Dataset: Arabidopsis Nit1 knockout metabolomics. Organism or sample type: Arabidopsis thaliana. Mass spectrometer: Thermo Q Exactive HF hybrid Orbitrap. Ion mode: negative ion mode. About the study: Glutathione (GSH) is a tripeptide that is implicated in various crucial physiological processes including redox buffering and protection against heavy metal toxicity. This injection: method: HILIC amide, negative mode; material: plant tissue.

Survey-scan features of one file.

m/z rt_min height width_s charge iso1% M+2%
176.817 4.31 6.8e5 7 - - -
67.736 4.31 3.8e5 3 - - -
368.965 4.31 3.7e5 3 - - -
68.236 4.31 3.6e5 4 - - -
135.044 4.31 3.4e5 5 - - -
366.967 4.31 3.2e5 3 - - -
67.018 4.31 3.1e5 9 - - -
165.018 4.31 3.1e5 16 - - -
206.789 4.32 3.1e5 3 - - -
122.975 4.32 2.0e6 7 - - -
224.763 4.32 7.0e5 4 - - -
335.062 4.32 5.6e5 4 - - -
290.955 4.32 4.0e5 4 - - -
421.051 4.32 3.7e5 2 - - -
423.049 4.32 3.5e5 3 - - -
142.966 4.32 3.3e5 7 - - -
288.957 4.32 3.1e5 4 - - -
317.114 4.32 2.7e5 4 - - -
254.934 4.32 2.5e5 3 - - -
404.120 4.32 2.5e5 5 - - -
178.815 4.33 1.1e6 7 - - -
222.765 4.33 8.5e5 5 - - -
220.767 4.33 3.5e5 5 - - -
71.013 4.35 3.3e6 7 - - -
91.002 4.36 1.9e6 2 - - -
83.013 4.36 1.4e6 5 - - -
417.141 4.37 1.4e6 7 1 12 -
547.147 4.37 1.1e6 8 1 30 -
119.049 4.37 3.4e5 3 - - -
399.057 4.37 3.2e5 3 - - -
187.061 4.37 2.5e5 4 - - -
89.023 4.38 1.2e6 5 - - -
295.103 4.38 5.0e5 5 1 11 41
132.867 4.38 8.9e5 3 - - -
299.114 4.39 2.7e5 5 - - -
91.002 4.40 1.8e6 2 - - -
345.119 4.40 1.7e6 6 1 17 3
319.130 4.40 3.6e5 4 - - -
100.003 4.42 9.8e5 5 - - -
309.119 4.42 4.9e5 6 1 8 -
